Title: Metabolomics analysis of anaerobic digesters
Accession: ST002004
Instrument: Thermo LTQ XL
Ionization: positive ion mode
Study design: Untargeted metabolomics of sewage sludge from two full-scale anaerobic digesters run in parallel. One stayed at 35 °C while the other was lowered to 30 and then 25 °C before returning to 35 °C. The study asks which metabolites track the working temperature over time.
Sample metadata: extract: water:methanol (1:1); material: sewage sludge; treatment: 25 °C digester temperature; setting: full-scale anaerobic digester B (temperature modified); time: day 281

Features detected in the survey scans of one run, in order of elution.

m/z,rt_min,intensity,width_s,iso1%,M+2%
466.622,12.71,1.6e4,7,-,-
121.969,12.71,1.3e4,11,-,-
192.141,12.73,9.2e4,62,-,-
120.968,12.73,1.4e4,12,-,-
76.075,12.73,1.1e4,9,-,-
568.332,12.73,9.1e3,9,-,-
82.026,12.74,2.2e4,16,-,-
286.101,12.74,1.6e4,16,-,-
136.940,12.76,3.9e5,55,-,-
288.202,12.76,2.1e4,18,-,-
391.284,12.76,1.5e4,31,-,-
218.033,12.77,2.9e4,35,-,-
112.895,12.77,2.1e4,16,-,-
414.321,12.77,1.1e4,27,-,-
132.101,12.77,1.1e4,14,-,-
146.094,12.77,1.1e4,12,-,-
286.124,12.79,1.5e4,4,-,-
114.091,12.79,1.4e4,18,-,-
151.096,12.79,1.1e4,15,-,-
258.110,12.80,1.3e4,13,-,-
402.047,12.80,1.2e4,21,-,-
459.635,12.80,1.2e4,18,-,-
217.104,12.80,1.2e4,10,-,-
601.188,12.80,1.1e4,12,-,-
346.163,12.82,1.6e4,34,-,-
204.015,12.82,7.9e3,6,-,-
178.125,12.83,4.6e4,48,-,-
158.985,12.83,1.1e4,14,-,-
165.109,12.85,7.4e4,8,-,-
326.067,12.85,5.9e4,20,-,-
464.305,12.85,1.3e4,43,-,-
286.254,12.85,9.7e3,12,-,-
325.049,12.85,9.5e3,14,-,-
243.287,12.85,8.4e3,13,-,-
286.109,12.86,4.6e4,4,-,-
507.328,12.86,3.9e4,134,-,-
164.114,12.86,2.1e4,10,-,-
420.279,12.88,1.3e4,21,-,-
112.896,12.88,1.3e4,4,-,-
193.144,12.88,9.4e3,12,-,-
207.159,12.88,9.3e3,5,-,-
114.091,12.89,1.1e4,13,-,-
194.692,12.89,8.6e3,66,-,-
136.941,12.89,8.5e3,8,-,-
64.030,12.89,7.9e3,5,-,-
165.109,12.91,9.0e4,4,-,-
288.117,12.91,2.6e4,20,-,-
180.987,12.91,2.6e4,19,-,-
118.086,12.91,2.1e4,5,-,-
308.104,12.91,1.4e4,4,-,-
124.094,12.91,1.3e4,18,-,-
610.177,12.91,9.2e3,11,-,-
82.026,12.92,2.8e4,5,-,-
384.024,12.94,1.0e4,16,-,-
165.109,12.95,9.1e4,4,8,-
326.068,12.95,6.8e4,11,-,-
170.128,12.95,3.5e4,5,-,-
449.216,12.95,2.8e4,61,-,-
80.947,12.95,2.1e4,12,-,-
289.112,12.95,1.8e4,37,-,-
105.995,12.95,1.4e4,12,-,-
220.941,12.95,9.2e3,8,-,-
176.139,12.97,3.0e4,27,-,-
77.071,12.97,1.7e4,27,-,-
466.623,12.97,1.2e4,14,-,-
168.122,12.97,9.1e3,16,-,-
164.106,12.98,3.2e4,6,-,-
268.103,12.98,2.8e4,51,-,-
345.170,12.98,2.2e4,16,-,-
595.379,12.98,9.7e3,4,-,-
305.156,12.98,7.9e3,7,-,-
268.097,13.00,3.8e4,30,-,-
286.106,13.00,2.6e4,7,-,-
308.088,13.00,1.1e4,15,-,-
240.015,13.01,1.1e4,13,-,-
364.091,13.02,2.9e4,46,-,-
158.912,13.02,1.1e4,12,-,-
88.075,13.04,9.9e4,69,-,-
370.294,13.04,1.2e4,12,-,-
123.091,13.05,2.4e5,33,-,-
165.109,13.05,1.1e5,4,-,-
286.121,13.05,3.5e4,17,-,-
308.101,13.05,1.5e4,8,-,-
414.321,13.05,1.1e4,4,-,-
286.100,13.07,1.5e4,18,-,-
179.035,13.07,1.3e4,11,-,-
64.018,13.07,1.2e4,9,-,-
98.919,13.07,1.2e4,6,-,-
325.072,13.10,6.1e4,12,-,-
82.026,13.11,1.8e4,21,-,-
114.892,13.13,1.3e4,9,-,-
164.118,13.13,1.1e4,6,-,-
266.157,13.13,8.0e3,7,-,-
151.096,13.14,1.2e4,17,-,-
455.347,13.14,1.1e4,8,-,-
370.294,13.14,1.1e4,5,-,-
277.062,13.14,8.3e3,6,-,-
178.125,13.17,5.8e4,55,-,-
310.099,13.17,9.4e3,5,-,-
284.085,13.19,9.5e3,5,-,-
164.140,13.19,8.1e3,7,-,-
595.197,13.19,8.0e3,9,-,-
391.284,13.20,8.9e3,4,-,-
183.047,13.22,1.1e4,16,-,-
104.994,13.22,9.4e3,9,-,-
308.103,13.22,8.5e3,10,-,-
288.116,13.23,2.4e4,14,-,-
305.156,13.23,9.8e3,24,-,-
181.028,13.25,9.8e4,33,-,-
419.276,13.25,4.1e4,27,-,-
112.895,13.25,3.0e4,28,-,-
320.094,13.25,1.8e4,11,-,-
450.649,13.25,1.6e4,19,-,-
146.095,13.25,7.9e3,10,-,-
146.093,13.26,2.3e4,20,-,-
98.918,13.26,1.3e4,12,-,-
354.940,13.26,1.2e4,10,-,-
98.975,13.26,9.2e3,16,-,-
455.346,13.28,1.1e4,12,-,-
158.912,13.28,1.0e4,9,-,-
325.072,13.29,4.7e4,4,-,-
326.066,13.34,4.4e4,18,-,-
118.086,13.34,3.7e4,7,-,-
286.122,13.34,2.1e4,20,-,-
370.294,13.34,1.2e4,13,-,-
214.083,13.34,1.2e4,23,-,-
402.046,13.34,1.0e4,20,-,-
568.331,13.34,9.5e3,5,-,-
123.091,13.35,3.8e5,20,-,-
165.109,13.35,1.2e5,21,-,-
325.072,13.35,5.9e4,7,-,-
420.279,13.35,1.3e4,27,-,-
60.057,13.35,9.3e3,9,-,-
435.250,13.37,1.9e4,28,-,-
458.636,13.37,1.4e4,14,-,-
61.047,13.37,1.2e4,38,-,-
64.015,13.38,2.4e4,8,-,-
464.305,13.40,1.5e4,13,-,-
508.331,13.40,1.5e4,32,-,-
207.159,13.40,1.1e4,7,-,-
324.060,13.40,9.2e3,12,-,-
234.917,13.41,9.6e3,11,-,-
74.096,13.44,1.2e5,112,-,-
346.052,13.44,1.6e4,13,-,-
217.104,13.44,1.1e4,35,-,-
274.273,13.44,8.9e3,10,-,-
289.113,13.46,1.3e4,12,-,-
114.893,13.46,1.1e4,14,-,-
166.113,13.47,9.9e3,35,-,-
524.305,13.47,9.4e3,23,-,-
109.076,13.47,8.4e3,7,-,-
164.105,13.48,4.6e4,11,-,-
98.918,13.48,1.0e4,20,-,-
406.072,13.50,8.9e3,8,-,-
144.981,13.50,8.8e3,12,-,-
81.987,13.51,6.8e4,119,-,-
326.068,13.51,3.5e4,15,-,-
146.093,13.51,2.4e4,23,-,-
212.087,13.51,1.8e4,16,-,-
164.097,13.51,1.3e4,13,-,-
153.090,13.51,9.0e3,19,-,-
123.091,13.53,3.6e5,4,-,-
181.028,13.53,1.1e5,15,-,-
309.098,13.53,3.7e4,11,-,-
345.170,13.53,1.1e4,10,-,-
104.107,13.54,5.0e4,20,-,-
101.070,13.54,4.8e4,36,-,-
82.026,13.54,1.9e4,20,-,-
311.095,13.54,1.7e4,15,-,-
284.084,13.54,1.6e4,16,-,-
480.279,13.54,1.2e4,18,-,-
118.086,13.56,4.8e4,11,-,-
288.117,13.56,1.5e4,29,-,-
80.947,13.56,1.3e4,21,-,-
546.398,13.56,1.2e4,35,-,-
286.098,13.56,1.1e4,9,-,-
123.091,13.57,3.9e5,20,-,-
325.073,13.57,4.5e4,11,-,-
375.250,13.57,8.6e3,13,-,-
192.141,13.59,1.1e5,87,-,-
278.955,13.60,8.3e4,54,-,-
98.975,13.60,4.1e4,5,-,-
181.981,13.60,1.3e4,36,-,-
131.117,13.62,8.6e4,16,-,-
60.063,13.62,3.4e4,36,-,-
200.018,13.62,3.0e4,12,-,-
241.528,13.62,2.1e4,4,-,-
219.036,13.62,1.6e4,4,-,-
146.099,13.62,1.4e4,14,-,-
268.097,13.63,2.5e4,11,-,-
339.970,13.63,1.6e4,16,-,-
167.110,13.65,8.7e3,24,-,-
391.284,13.66,1.3e4,26,-,-
223.009,13.66,1.0e4,4,-,-
165.109,13.68,2.1e5,19,-,-
222.005,13.68,9.1e4,43,8,-
150.094,13.68,2.1e4,9,-,-
139.988,13.68,1.2e4,50,-,-
376.932,13.68,1.1e4,26,-,-
338.967,13.69,1.1e5,47,-,-
